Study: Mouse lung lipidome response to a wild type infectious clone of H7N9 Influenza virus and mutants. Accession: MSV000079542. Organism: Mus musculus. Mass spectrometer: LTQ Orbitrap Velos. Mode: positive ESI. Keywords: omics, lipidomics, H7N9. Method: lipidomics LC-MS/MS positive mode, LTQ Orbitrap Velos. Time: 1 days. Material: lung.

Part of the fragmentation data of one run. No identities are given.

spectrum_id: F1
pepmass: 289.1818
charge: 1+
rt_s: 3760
productMz: [106.0787,107.0541,119.1515,141.0020,161.0560,167.9817,179.0267,181.1400,200.0865,203.0997,205.1704,215.1567,217.2073,219.0331,227.2781,228.1809,229.0873,231.1186,243.1881,244.1481,244.9790,247.0992,253.1338,254.1000,255.0637,271.1749,272.2092,272.9561]
height: [48,22,4,4,8,5,4,5,4,5,4,6,4,4,9,9,24,17,9,7,7,8,7,4,4,100,22,4]

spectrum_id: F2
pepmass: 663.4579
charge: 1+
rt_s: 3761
productMz: [439.2018,495.2641,551.3265,607.3893]
height: [15,100,66,15]

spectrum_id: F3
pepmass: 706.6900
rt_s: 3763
productMz: [124.9995,184.0726,327.0774,328.0808,453.2179,454.2208,579.3580,580.3614]
height: [3,100,17,11,23,33,12,49]

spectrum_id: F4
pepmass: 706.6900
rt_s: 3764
productMz: [183.9781,453.2198,454.1988,579.4249,580.3896,581.3235,601.5400,688.6666,689.6837]
height: [15,6,8,28,100,3,3,4,3]

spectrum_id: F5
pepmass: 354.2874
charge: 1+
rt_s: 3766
productMz: [103.0691,175.0509,266.9810,309.2549,336.0934,337.1650]
height: [100,75,4,2,7,34]

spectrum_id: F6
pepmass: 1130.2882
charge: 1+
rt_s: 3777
productMz: [251.0447,267.0611,268.0650,281.1307,282.1135,325.0102,326.0841,341.0325,342.0404,355.0690,356.0985,371.1441,372.1612,429.1170,430.1058,445.1912,446.2491,504.2480,519.2697,520.2065,742.1665,969.7725,1029.7456,1030.7585,1032.1324,1085.8632,1113.0265,1113.9993]
height: [12,36,14,36,16,11,13,64,31,100,58,92,51,68,46,80,52,10,36,20,12,8,13,11,8,10,26,8]

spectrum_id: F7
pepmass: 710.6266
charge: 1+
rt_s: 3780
productMz: [409.3784,411.4637,437.4316,438.5047,439.4571,548.5621,549.6521,577.6133,609.5350,612.3688,647.6295,664.5409,665.5062,666.1602,692.6945,693.7244]
height: [3,3,4,13,5,4,12,3,6,2,6,13,100,8,3,6]

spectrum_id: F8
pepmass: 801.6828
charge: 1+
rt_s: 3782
productMz: [184.0090,545.4713,547.4501,573.5018,660.6531,782.7706,783.7365]
height: [100,7,4,5,11,2,29]

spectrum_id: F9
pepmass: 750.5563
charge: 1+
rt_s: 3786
productMz: [146.9812,184.0725,185.0760,186.0768,327.0767,453.2173,579.3576,626.5817,705.4976]
height: [3,35,9,3,4,21,59,17,100]

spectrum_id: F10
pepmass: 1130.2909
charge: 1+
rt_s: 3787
productMz: [248.9877,250.9593,266.9641,281.0191,297.0769,325.0087,326.9666,340.9703,341.9131,355.0203,371.0740,371.6956,373.4193,429.0664,431.0800,445.1938,503.1139,519.1731,1042.9956,1055.8389,1056.6017,1067.3165,1070.1082,1085.8956,1094.0065,1095.0677,1112.2708,1113.2571]
height: [4,9,24,27,4,14,5,50,4,100,84,5,4,71,4,74,17,17,4,5,4,6,10,4,4,4,15,7]

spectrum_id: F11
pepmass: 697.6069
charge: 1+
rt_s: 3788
productMz: [311.2975,312.2621,351.2748,411.4011,413.3627,441.3593,551.5657,567.3472,573.5190,574.7085,577.5004,592.5737,598.2605,599.5745,600.9530,621.5452,623.5156,634.6747,637.5499,638.5155,639.5345,641.4838,652.6164,661.7128,662.4713,663.5243,679.6212,680.6365]
height: [65,49,3,10,14,17,11,3,100,3,7,3,4,67,6,3,4,3,9,6,5,4,5,3,4,3,47,11]

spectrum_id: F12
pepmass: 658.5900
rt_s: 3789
productMz: [95.0853,97.1008,109.1009,123.1161,239.2359,240.2395,241.2417,356.2866,383.3146,384.3178,385.3207,551.5007,552.5040,553.5080]
height: [4,2,3,3,6,7,2,3,41,100,86,4,15,64]

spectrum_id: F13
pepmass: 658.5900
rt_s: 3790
productMz: [383.3324,384.3119,385.2753,386.0053,551.5597,552.5800,553.5184,554.2353]
height: [34,76,62,3,6,27,100,4]

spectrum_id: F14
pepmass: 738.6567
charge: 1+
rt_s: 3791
productMz: [183.9890,185.1055,361.3346,378.2151,427.3064,454.3486,553.4749,592.6625,597.5754,613.5376,614.6882,618.7710,621.6733,622.6625,633.7465,639.6004,640.5574,647.4600,657.6594,675.6753,679.5624,680.7252,692.9480,693.6918,695.5059,703.6746,720.5348,721.4917]
height: [15,14,30,97,18,15,20,44,63,16,93,60,15,33,19,23,61,67,20,79,15,29,24,38,63,58,100,47]

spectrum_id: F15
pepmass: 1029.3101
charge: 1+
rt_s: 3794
productMz: [177.0776,223.0633,237.0782,238.0785,239.0755,270.9944,311.9575,317.6757,335.6650,402.2404,596.5606,644.7249,648.1607,750.3924,885.6440]
height: [3,6,100,38,24,3,4,4,3,3,3,3,3,3,3]

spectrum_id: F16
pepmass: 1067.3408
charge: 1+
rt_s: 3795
productMz: [428.3242,442.2712,651.6205,726.6035,758.7068,759.6741,760.7683,785.7581,787.6421,802.6096,804.8916,809.8766,823.8175,879.7000,924.3955,956.0311,963.2742,982.4717,995.0464,1007.0839,1007.8516,1009.7820,1011.6172,1021.6041,1030.9885,1049.0149,1050.0729,1058.4467]
height: [12,12,14,12,19,44,17,17,23,19,13,11,20,10,10,25,10,35,10,14,38,14,100,10,13,61,29,17]

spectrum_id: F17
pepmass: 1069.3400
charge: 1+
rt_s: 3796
productMz: [351.2745,355.1728,415.5040,421.2732,431.3047,618.5416,660.5938,663.6562,788.6799,806.6566,813.0817,836.6106,839.8243,885.9406,895.0376,911.0442,927.6639,934.2992,989.1577,1009.7494,1010.8818,1012.6180,1018.2622,1027.1798,1036.3057,1040.0276,1051.1282,1051.9371]
height: [24,23,36,40,31,55,24,46,31,64,52,26,27,28,26,23,95,36,26,50,31,57,29,36,31,53,100,39]

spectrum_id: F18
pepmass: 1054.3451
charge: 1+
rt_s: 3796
productMz: [355.1404,384.3532,402.2409,403.4033,428.3003,429.2209,430.4244,503.3289,674.6962,692.7330,755.5402,771.8580,772.6613,773.7179,782.5132,836.1821,846.6006,867.0444,914.0337,920.7056,977.3221,978.3613,993.2998,994.7048,1018.9579,1028.8232,1036.0231,1037.1489]
height: [17,12,16,10,10,13,9,9,8,8,17,8,10,10,8,8,9,11,20,8,100,14,9,19,10,12,19,27]

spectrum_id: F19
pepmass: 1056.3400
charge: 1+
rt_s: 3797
productMz: [283.0711,295.2657,324.3913,355.0322,436.3640,608.1807,609.4055,623.4542,636.6562,649.6415,651.5573,774.4517,814.8633,828.9821,836.7522,839.7849,875.9814,877.4502,956.9567,976.0858,978.4534,979.3036,995.7671,996.6523,1019.7255,1023.8328,1037.9927,1039.0311]
height: [7,7,15,9,7,8,9,7,10,9,100,21,9,7,7,7,9,7,11,6,20,77,10,32,13,12,41,49]

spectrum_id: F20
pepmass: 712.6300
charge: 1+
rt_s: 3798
productMz: [409.3514,410.3622,411.4118,412.3959,413.4521,425.3349,426.4083,431.2328,437.3418,438.6564,439.3840,440.4298,459.4847,467.7500,566.6511,575.5708,577.5674,578.5787,579.6113,588.6703,595.4201,597.5026,614.9448,625.5646,667.6182,676.9128,694.7756,695.7693]
height: [17,12,30,23,11,100,74,20,22,23,50,40,21,9,23,14,21,18,29,9,9,61,11,11,34,11,78,44]

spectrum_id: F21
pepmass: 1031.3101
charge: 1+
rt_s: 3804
productMz: [237.0619,238.0779,239.0692,651.6442,760.3148,982.2440]
height: [5,3,3,8,2,100]

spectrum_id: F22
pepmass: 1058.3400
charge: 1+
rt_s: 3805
productMz: [625.5400,649.4525,650.6528,652.0251,652.6486,653.4897,671.6062,679.7060,749.5449,760.8214,805.5630,817.3911,836.7518,845.5983,852.5024,862.8644,870.7915,884.1569,885.7905,896.6935,940.9850,958.9607,981.4698,998.3219,1000.9576,1014.0249,1029.0874,1039.9772]
height: [13,26,24,39,100,36,13,17,12,15,37,13,23,24,15,13,29,13,20,38,14,23,36,59,26,15,12,67]

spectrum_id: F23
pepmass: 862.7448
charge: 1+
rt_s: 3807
productMz: [208.0061,535.5063,547.4943,548.5855,549.5142,561.5496,563.5261,564.5824,565.6255,574.6188,575.5380,577.5776,589.5282,590.5360,591.5223,603.6963,617.5706,655.7242,677.6095,679.7118,721.6371,775.6539,799.8505,802.8329,803.6490,817.7427,844.7479,845.7573]
height: [12,12,34,11,36,64,89,13,20,10,67,32,52,41,85,10,12,15,45,13,14,37,54,12,100,49,28,47]

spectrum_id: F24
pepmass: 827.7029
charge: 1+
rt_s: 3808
productMz: [184.0295,261.2213,313.2679,497.5407,515.4882,517.5518,525.5319,535.5818,543.5236,545.4922,549.6681,553.5112,571.5245,573.5509,575.5569,587.5575,599.5521,685.6687,686.6929,701.6940,715.6682,729.6985,743.7120,757.7759,767.6876,768.6504,809.0853,809.7775]
height: [48,2,4,7,6,3,3,4,3,6,5,3,100,13,2,4,36,3,12,5,10,7,6,2,12,5,6,58]

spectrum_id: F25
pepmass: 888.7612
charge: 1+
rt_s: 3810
productMz: [547.4880,561.5729,563.4970,573.5663,575.6129,577.5998,587.6567,589.5319,590.6498,591.5038,601.5664,615.5297,616.6407,617.6599,631.5144,632.5663,633.6351,703.6693,705.6210,801.5952,825.7493,829.5743,830.5795,843.1270,843.7649,853.8169,870.8726,871.8313]
height: [22,20,22,15,13,5,6,97,9,9,25,32,6,9,8,8,5,10,16,7,35,100,8,8,58,13,28,21]

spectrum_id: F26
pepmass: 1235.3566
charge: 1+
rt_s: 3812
productMz: [248.9064,280.9734,341.1610,355.1378,429.1725,430.1924,497.5179,504.2501,542.4977,577.6687,627.6917,710.0151,867.8198,978.5310,1175.5646,1178.9923,1186.2896,1200.3081,1216.9734,1217.8246]
height: [5,9,10,10,11,10,15,8,13,8,3,11,5,11,11,7,100,24,28,10]

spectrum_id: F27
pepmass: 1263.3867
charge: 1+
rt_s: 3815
productMz: [264.9293,266.9864,280.9035,324.9077,341.0437,341.9827,355.0524,355.9993,356.9304,372.9564,429.0787,430.2485,431.1274,445.9427,497.3765,503.1821,504.2246,520.2869,632.6422,769.4102,1080.2075,1120.1343,1175.8856,1186.5133,1187.3938,1200.1296,1201.3895,1254.7249]
height: [5,14,23,17,57,15,9,30,24,39,63,76,42,18,16,50,11,16,27,28,9,13,19,25,27,31,100,40]

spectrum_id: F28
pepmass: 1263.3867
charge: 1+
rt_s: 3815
productMz: [266.0191,281.0843,282.1124,341.1030,355.1080,356.2342,416.0264,429.0828,430.0795,445.0864,503.1196,504.2661,653.6146,756.1364,769.4954,794.2141,831.8137,874.2916,962.0767,978.4240,1036.9788,1044.6281,1169.4698,1174.9114,1186.8279,1200.1838,1203.8462,1246.3350]
height: [20,39,14,12,100,33,13,72,72,39,64,24,17,10,21,17,15,26,11,16,29,13,15,20,16,35,29,23]

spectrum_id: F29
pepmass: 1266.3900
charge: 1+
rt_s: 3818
productMz: [342.0168,343.0240,355.1560,356.0920,357.2027,415.1923,429.1884,430.1794,431.1277,504.2513,505.2739,578.2933,579.5746,675.7897,754.5974,767.8496,1001.0161,1015.0875,1120.3440,1172.8739,1178.0876,1188.4814,1189.2677,1194.0730,1201.8369,1203.3383,1206.1714,1248.2505]
height: [47,39,61,31,65,36,93,70,91,42,65,40,58,36,31,41,32,36,31,28,28,28,100,30,29,47,32,56]

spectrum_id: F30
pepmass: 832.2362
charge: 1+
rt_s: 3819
productMz: [149.0444,167.0548,184.0726,221.0836,225.0421,239.0940,266.9982,281.0503,285.0087,295.1017,299.0609,326.9647,341.0170,344.9753,355.0688,359.0274,400.9836,415.0353,418.9946,429.0878,489.0533]
height: [34,8,7,39,19,21,3,35,27,2,48,3,17,11,100,27,9,21,5,5,2]

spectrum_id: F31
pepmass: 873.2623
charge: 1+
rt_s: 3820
productMz: [503.6072,549.5140,550.7844,575.5496,577.8281,590.5484,599.6476,616.6354,617.6039,619.6313,687.7715,731.6440,732.6731,756.8345,785.4525,795.9215,810.0690,810.9587,811.7896,812.8401,813.6689,814.6406,815.6351,827.8040,829.7061,832.0137,854.8557,855.8064]
height: [8,9,9,18,18,9,70,22,14,10,42,11,22,10,9,9,11,9,9,25,100,40,20,16,27,10,55,57]

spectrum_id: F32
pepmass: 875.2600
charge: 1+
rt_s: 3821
productMz: [575.5338,577.6774,601.5869,603.4498,690.7821,733.6832,734.6941,735.4651,751.7568,752.7853,815.7781,816.6523,829.9492,831.6301,832.6404,833.4304,856.8165]
height: [6,2,9,3,3,88,49,3,7,5,3,3,8,100,37,4,4]

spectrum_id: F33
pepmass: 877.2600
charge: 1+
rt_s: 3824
productMz: [184.1800,547.5621,549.5233,560.4688,575.5612,576.5919,577.6093,589.8112,595.5444,602.7362,603.6111,605.5581,621.6472,623.5995,735.7041,736.7339,753.9525,800.7345,814.2052,817.6637,831.9592,832.8077,833.7366,834.7134,841.9550,858.7391,859.7064,860.9066]
height: [14,6,6,5,13,5,11,5,6,10,17,7,5,6,87,100,8,5,6,4,15,6,31,8,8,8,39,5]

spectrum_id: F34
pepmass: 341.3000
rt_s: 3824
productMz: [79.0794,95.1076,97.0875,109.0918,111.1000,123.0470,125.0850,137.0749,139.0939,151.0941,153.1386,159.1364,163.1160,165.1643,167.1079,193.1625,209.0553,249.2339,265.3189,267.2161,281.2530,285.2767,286.0171,299.2546,323.1715,325.0853,326.0676]
height: [3,21,31,24,18,19,4,15,2,8,2,2,2,5,2,3,3,15,4,53,7,100,4,5,10,5,3]

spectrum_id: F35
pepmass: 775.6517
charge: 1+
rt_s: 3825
productMz: [183.9840,184.9695,385.3686,386.2997,390.3469,391.3337,502.5155,549.4530,550.5571,575.4788,576.5516,633.6453,634.6265,635.3644,651.5684,652.6201,677.6375,687.6869,715.6034,717.7678,730.8263,732.4856,733.5115,756.9071,757.7019,758.6821,775.6427]
height: [100,14,2,4,5,5,2,2,3,3,7,7,79,2,11,28,4,3,5,2,3,22,3,4,20,7,40]

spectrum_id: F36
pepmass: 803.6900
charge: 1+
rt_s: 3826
productMz: [183.9710,184.9344,185.9645,473.5274,546.4515,547.4590,549.5645,575.5073,661.6101,662.6406,679.6038,744.5674,747.3206,748.3340,759.5745,760.5862,784.7661,785.7214]
height: [100,25,8,3,4,10,4,4,3,33,3,3,12,4,9,14,11,28]

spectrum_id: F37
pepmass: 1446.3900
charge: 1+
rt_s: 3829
productMz: [573.7028,599.4719,847.5051,848.7850,849.5486,852.5344,869.5021,870.5239,873.3838,881.4517,978.6161,981.5555,982.4580,1428.9175]
height: [43,10,60,11,14,7,6,27,100,22,18,22,4,21]

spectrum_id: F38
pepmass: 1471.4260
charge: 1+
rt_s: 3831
productMz: [429.1340,457.7291,575.7481,599.4841,600.7147,623.6672,769.8334,855.6395,870.7112,871.5175,873.5955,875.6115,895.6791,898.5319,899.7726,900.6582,925.7852,1054.1885,1172.2781,1192.0325,1210.6064,1231.4154,1366.2141,1384.9829,1407.5099,1416.8191,1440.5642,1454.6866]
height: [6,6,7,22,13,3,11,20,5,24,100,3,4,16,11,3,11,3,4,4,8,13,8,2,7,8,6,6]

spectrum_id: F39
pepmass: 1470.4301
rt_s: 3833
productMz: [462.3340,503.2844,574.5162,601.5251,715.5106,717.7974,847.6204,851.5924,852.6396,853.7009,869.5139,870.3679,871.5800,873.3856,878.6206,879.5616,883.5286,895.5767,896.6531,897.6495,898.7035,921.4285,1106.1542,1188.0029,1189.7180,1214.8179,1409.9749,1414.9204]
height: [11,10,16,12,9,20,26,10,40,15,70,8,49,24,12,40,13,44,11,100,10,35,14,9,18,7,32,12]

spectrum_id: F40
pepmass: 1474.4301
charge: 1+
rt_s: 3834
productMz: [371.0938,504.1925,599.5553,600.6766,601.5773,602.4506,855.4775,857.4731,872.9384,873.6184,874.6470,875.6351,876.4325,899.6483,901.6152,1414.4194]
height: [6,6,55,10,52,5,4,3,3,78,11,100,3,5,3,8]

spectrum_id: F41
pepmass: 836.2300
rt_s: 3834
productMz: [282.9991,355.0638,356.0751,357.0454,358.0178,359.0078,651.5609,652.6298,653.6345,776.6400,777.6300,818.8591]
height: [2,6,6,10,5,3,11,4,3,100,50,2]

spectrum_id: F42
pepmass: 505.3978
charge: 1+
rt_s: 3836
productMz: [193.1288,221.1155,222.1277,281.0307,282.1027,283.0432,337.3761,343.1915,391.3866,403.3816,405.1982,407.3017,417.1895,418.0833,442.2662,445.4484,446.8866,449.4506,459.4159,460.2691,461.1499,469.5110,475.4803,486.5154,487.4301,488.4120,489.2673,496.9288]
height: [5,6,4,33,15,32,5,7,6,4,4,4,26,4,8,8,16,4,11,36,4,9,6,7,100,22,4,11]

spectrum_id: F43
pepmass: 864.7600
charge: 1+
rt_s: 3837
productMz: [100.1122,109.1006,114.9979,120.9659,146.9811,184.0723,207.9971,235.0743,274.2097,484.3765,487.4170,521.0121,577.5079,659.5938,681.5750,746.0784,805.5641]
height: [4,5,3,4,100,100,10,4,4,4,4,3,5,44,74,4,12]

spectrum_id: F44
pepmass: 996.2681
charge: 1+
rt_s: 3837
productMz: [96.1310,115.0941,163.0618,223.0613,237.0781,238.0789,238.8190,272.7126,305.8329,311.0977,345.9698,428.1816,444.9893,460.2144,605.5256,707.9431,720.7469,901.0027,913.7272]
height: [2,3,4,3,100,25,2,4,3,5,3,2,3,3,3,3,3,3,2]

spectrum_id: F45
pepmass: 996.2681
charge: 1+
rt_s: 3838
productMz: [237.0284,238.0522,281.0945,311.1302,312.0148,341.0475,342.0003,355.0601,356.0618,371.1904,372.1133,385.1025,429.1647,445.2237,446.1437,459.0898,460.0354,534.2736,606.8767,608.3476,682.2907,835.8263,879.8938,908.7876,937.8275,938.8451,978.9332,979.9088]
height: [100,40,6,19,7,11,6,17,8,9,6,12,7,7,7,7,6,6,5,11,5,33,8,6,6,5,24,7]

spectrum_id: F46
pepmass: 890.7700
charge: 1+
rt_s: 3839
productMz: [545.5054,547.5215,549.4827,563.6002,571.5220,573.5184,575.5306,577.5510,588.5153,589.5677,590.5910,591.5451,601.6046,603.6053,611.5488,617.5680,633.5386,705.7062,707.6782,749.8000,809.7579,827.7637,828.5518,831.6494,844.8395,845.7677,872.7522,890.7646]
height: [6,3,10,3,8,10,18,9,3,10,4,10,2,5,2,3,3,3,2,4,7,100,2,16,2,10,17,20]

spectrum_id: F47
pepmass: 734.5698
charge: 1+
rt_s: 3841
productMz: [184.0443,184.8871,407.3258,409.3629,411.3901,435.3798,437.4167,439.4163,461.4344,496.4653,547.5330,573.5393,593.6052,601.6444,629.5985,699.6830,716.8083,717.6738]
height: [100,3,28,10,4,21,35,5,9,2,4,6,3,35,50,10,3,61]

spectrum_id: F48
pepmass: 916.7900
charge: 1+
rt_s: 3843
productMz: [571.4953,573.5359,575.5924,589.5195,597.5299,599.5588,835.7927,853.8035,871.7856,898.8066]
height: [2,2,4,2,7,2,3,100,3,15]

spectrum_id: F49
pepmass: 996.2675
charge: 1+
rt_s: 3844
productMz: [107.0118,109.9433,125.0576,159.1858,166.0183,169.0027,181.0867,188.0415,223.0619,237.0780,278.2941,311.0964,355.1367,385.1795,453.0056,494.4506,604.3384,621.0276,642.1675,709.3035,806.8470,810.7072,852.2535,950.8891]
height: [2,2,3,2,3,3,3,3,3,100,3,7,3,4,3,3,3,3,3,3,3,3,3,3]

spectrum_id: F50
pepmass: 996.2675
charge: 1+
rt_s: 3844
productMz: [207.0526,236.9667,237.8250,267.0368,280.9908,311.0699,341.0533,355.0455,371.1398,385.0568,429.0469,445.1040,459.1879,503.1417,519.0893,532.5376,533.2616,607.1392,849.8936,896.7638,909.4995,935.0885,935.9905,936.6831,959.9611,964.2200,977.9025,978.9113]
height: [5,100,2,2,7,17,6,11,9,11,13,7,4,8,3,5,6,11,3,2,4,3,5,5,2,4,13,11]

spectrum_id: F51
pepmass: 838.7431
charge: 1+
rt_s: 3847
productMz: [95.0854,109.1008,123.1164,124.9998,146.9813,184.0726,207.9974,521.2578,633.5770,653.6068,654.6111,655.5386,655.6263,761.5028,773.5408,778.6023,779.5031,779.6194]
height: [3,3,2,3,89,100,5,2,26,6,53,25,55,5,14,18,3,22]
